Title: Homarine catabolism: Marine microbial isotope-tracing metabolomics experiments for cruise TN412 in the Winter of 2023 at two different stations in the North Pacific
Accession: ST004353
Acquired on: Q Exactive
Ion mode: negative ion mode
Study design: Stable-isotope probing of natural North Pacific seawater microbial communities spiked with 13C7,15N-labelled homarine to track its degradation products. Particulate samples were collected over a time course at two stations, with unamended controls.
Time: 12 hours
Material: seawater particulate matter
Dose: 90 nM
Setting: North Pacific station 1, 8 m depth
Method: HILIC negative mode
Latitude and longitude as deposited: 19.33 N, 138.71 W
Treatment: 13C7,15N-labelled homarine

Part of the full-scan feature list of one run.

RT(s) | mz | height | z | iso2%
5 | 126.030 | 5.2e5 | - | -
5 | 100.039 | 3.8e5 | - | -
5 | 87.008 | 3.6e5 | - | -
5 | 85.999 | 3.2e5 | - | -
5 | 154.061 | 3.1e5 | - | -
5 | 124.014 | 2.8e5 | - | -
5 | 146.024 | 7.5e4 | - | -
5 | 125.023 | 5.6e4 | - | -
6 | 115.003 | 9.3e4 | - | -
7 | 101.981 | 5.4e4 | - | -
8 | 85.028 | 4.8e5 | - | -
8 | 137.940 | 4.1e5 | - | -
8 | 96.987 | 2.8e5 | - | -
8 | 418.866 | 1.4e5 | - | -
8 | 250.921 | 1.3e5 | - | -
9 | 140.977 | 5.2e5 | - | -
9 | 206.950 | 3.9e5 | - | -
9 | 184.967 | 3.6e5 | - | -
9 | 303.903 | 1.7e5 | - | -
9 | 117.018 | 1.5e5 | - | -
9 | 442.853 | 9.7e4 | - | -
9 | 154.087 | 7.2e4 | - | -
10 | 80.011 | 4.8e5 | - | -
10 | 506.832 | 4.4e5 | - | -
10 | 283.264 | 4.3e5 | - | -
10 | 272.922 | 1.9e5 | - | -
10 | 356.885 | 1.7e5 | - | -
10 | 336.889 | 1.6e5 | - | -
10 | 348.388 | 1.3e5 | - | -
10 | 314.900 | 1.3e5 | - | -
10 | 146.965 | 1.2e5 | - | -
10 | 579.811 | 1.1e5 | - | -
10 | 601.801 | 6.7e4 | - | -
10 | 824.726 | 1.7e5 | - | -
10 | 108.044 | 5.9e4 | - | -
10 | 526.828 | 5.6e4 | - | -
10 | 164.057 | 5.1e4 | - | -
12 | 61.017 | 2.4e5 | - | -
12 | 312.914 | 1.9e5 | - | -
12 | 453.851 | 7.5e4 | - | -
12 | 122.054 | 5.1e4 | - | -
13 | 612.797 | 4.1e5 | - | -
13 | 144.975 | 3.8e5 | - | -
13 | 145.983 | 3.1e5 | - | -
13 | 401.871 | 1.4e5 | - | -
13 | 336.328 | 9.6e4 | - | -
13 | 163.963 | 7.1e4 | - | -
13 | 654.785 | 6.1e4 | - | -
13 | 99.055 | 5.4e4 | - | -
13 | 224.094 | 4.7e4 | - | -
13 | 718.762 | 1.4e5 | - | -
13 | 632.793 | 1.2e5 | - | -
13 | 368.384 | 1.0e5 | - | -
13 | 568.813 | 7.0e4 | - | -
13 | 61.027 | 6.7e4 | - | -
13 | 336.900 | 5.8e4 | - | -
13 | 187.081 | 5.1e4 | - | -
13 | 240.089 | 4.8e4 | - | -
14 | 123.067 | 1.5e5 | - | -
14 | 665.779 | 8.2e4 | - | -
14 | 223.074 | 7.6e4 | - | -
14 | 159.030 | 7.1e4 | - | -
14 | 124.001 | 5.3e4 | - | -
14 | 170.047 | 5.1e4 | - | -
14 | 197.083 | 5.0e4 | - | -
15 | 138.066 | 3.5e5 | - | -
15 | 134.071 | 2.8e5 | - | -
15 | 176.094 | 7.6e4 | - | -
15 | 229.084 | 6.8e4 | - | -
15 | 135.038 | 5.6e4 | - | -
15 | 141.066 | 5.0e4 | - | -
15 | 621.794 | 4.6e4 | - | -
17 | 164.964 | 5.3e4 | - | -
18 | 685.776 | 8.5e4 | - | -
18 | 76.003 | 8.5e4 | - | -
19 | 190.943 | 7.2e4 | - | -
19 | 401.370 | 6.4e4 | - | -
19 | 215.009 | 5.3e4 | - | -
19 | 158.054 | 5.1e4 | - | -
20 | 61.017 | 1.7e5 | - | -
20 | 272.019 | 5.8e4 | - | -
21 | 61.017 | 2.5e5 | - | -
21 | 559.815 | 1.2e5 | - | -
21 | 237.089 | 1.0e5 | - | -
21 | 312.011 | 8.5e4 | - | -
21 | 230.105 | 7.9e4 | - | -
21 | 114.935 | 6.7e4 | - | -
21 | 120.043 | 6.1e4 | - | -
21 | 242.105 | 6.1e4 | - | -
21 | 182.047 | 5.3e4 | - | -
21 | 160.070 | 5.2e4 | - | -
22 | 377.983 | 7.2e4 | - | -
22 | 417.976 | 5.1e4 | - | -
24 | 61.027 | 8.6e4 | - | -
26 | 187.098 | 4.7e4 | - | -
27 | 223.074 | 6.3e4 | - | -
27 | 738.758 | 6.1e4 | - | -
27 | 239.140 | 6.0e4 | - | -
27 | 147.056 | 5.4e4 | - | -
28 | 122.035 | 4.9e5 | - | -
28 | 84.044 | 2.1e5 | - | -
28 | 202.073 | 1.9e5 | - | -
28 | 183.067 | 1.8e5 | - | -
28 | 210.078 | 1.5e5 | - | -
28 | 133.059 | 1.5e5 | - | -
28 | 95.060 | 1.4e5 | - | -
28 | 149.082 | 1.1e5 | - | -
28 | 131.060 | 8.0e4 | - | -
28 | 189.089 | 7.9e4 | - | -
28 | 129.045 | 6.6e4 | - | -
28 | 61.036 | 6.6e4 | - | -
28 | 124.059 | 5.9e4 | - | -
28 | 87.008 | 5.7e4 | - | -
28 | 226.110 | 5.1e4 | - | -
28 | 283.638 | 4.7e4 | - | -
28 | 112.051 | 7.7e4 | - | -
28 | 224.094 | 5.6e4 | - | -
29 | 82.960 | 5.3e4 | - | -
31 | 129.091 | 5.9e4 | - | -
31 | 417.976 | 4.7e4 | - | -
32 | 61.004 | 6.3e4 | - | -
33 | 115.039 | 4.7e4 | - | -
34 | 293.176 | 5.4e4 | - | -
35 | 378.874 | 5.2e4 | - | -
36 | 125.071 | 6.5e4 | - | -
36 | 124.001 | 5.3e4 | - | -
36 | 119.043 | 4.8e4 | - | -
37 | 409.867 | 1.3e5 | - | -
37 | 215.068 | 5.6e4 | - | -
37 | 212.132 | 5.3e4 | - | -
38 | 228.089 | 1.3e5 | - | -
38 | 151.070 | 6.7e4 | - | -
38 | 179.057 | 6.3e4 | - | -
38 | 99.055 | 6.0e4 | - | -
38 | 172.051 | 5.5e4 | - | -
38 | 178.062 | 5.4e4 | - | -
38 | 164.057 | 5.2e4 | - | -
38 | 83.043 | 5.0e4 | - | -
39 | 61.998 | 1.3e5 | - | -
39 | 117.020 | 9.5e4 | - | -
39 | 495.836 | 8.4e4 | - | -
39 | 66.017 | 7.0e4 | - | -
39 | 176.093 | 5.8e4 | - | -
39 | 158.055 | 5.3e4 | - | -
39 | 212.018 | 5.1e4 | - | -
39 | 68.024 | 4.6e4 | - | -
39 | 146.024 | 4.6e4 | - | -
40 | 134.059 | 9.8e4 | - | -
40 | 147.056 | 7.8e4 | - | -
40 | 217.084 | 4.8e4 | - | -
41 | 61.005 | 6.0e4 | - | -
42 | 116.024 | 2.6e5 | - | -
42 | 601.801 | 7.7e4 | - | -
42 | 197.083 | 6.4e4 | - | -
42 | 255.100 | 6.0e4 | - | -
42 | 215.094 | 5.8e4 | - | -
42 | 205.073 | 5.3e4 | - | -
42 | 187.081 | 5.0e4 | - | -
43 | 61.017 | 2.3e5 | - | -
43 | 252.100 | 5.3e4 | - | -
43 | 179.093 | 4.7e4 | - | -
44 | 72.992 | 6.2e4 | - | -
44 | 269.116 | 5.1e4 | - | -
45 | 224.094 | 6.4e4 | - | -
46 | 103.029 | 5.2e4 | - | -
46 | 178.073 | 5.1e4 | - | -
46 | 135.038 | 4.6e4 | - | -
47 | 61.027 | 8.3e4 | - | -
47 | 137.054 | 4.8e4 | - | -
48 | 95.979 | 5.5e4 | - | -
48 | 685.775 | 5.4e4 | - | -
48 | 61.004 | 5.0e4 | - | -
49 | 61.001 | 3.2e5 | - | -
49 | 249.970 | 1.4e5 | - | -
49 | 61.018 | 1.0e5 | - | -
49 | 121.029 | 5.6e4 | - | -
49 | 157.011 | 5.1e4 | - | -
50 | 239.140 | 5.2e4 | - | -
51 | 191.057 | 5.0e4 | - | -
52 | 114.935 | 5.2e4 | - | -
54 | 148.112 | 4.9e4 | - | -
55 | 172.070 | 6.6e4 | - | -
55 | 548.817 | 5.7e4 | - | -
55 | 189.942 | 4.7e4 | - | -
56 | 134.054 | 7.1e4 | - | -
56 | 99.055 | 6.6e4 | - | -
56 | 442.853 | 6.3e4 | - | -
56 | 187.098 | 5.6e4 | - | -
58 | 164.065 | 4.8e4 | - | -
58 | 129.045 | 4.8e4 | - | -
61 | 107.037 | 1.6e5 | - | -
61 | 117.020 | 1.0e5 | - | -
61 | 123.030 | 5.7e4 | - | -
61 | 170.072 | 4.6e4 | - | -
62 | 121.028 | 5.1e4 | - | -
64 | 495.835 | 6.6e4 | - | -
64 | 61.002 | 2.8e5 | - | -
64 | 214.082 | 1.2e5 | - | -
66 | 117.019 | 8.2e4 | - | -
66 | 170.047 | 6.2e4 | - | -
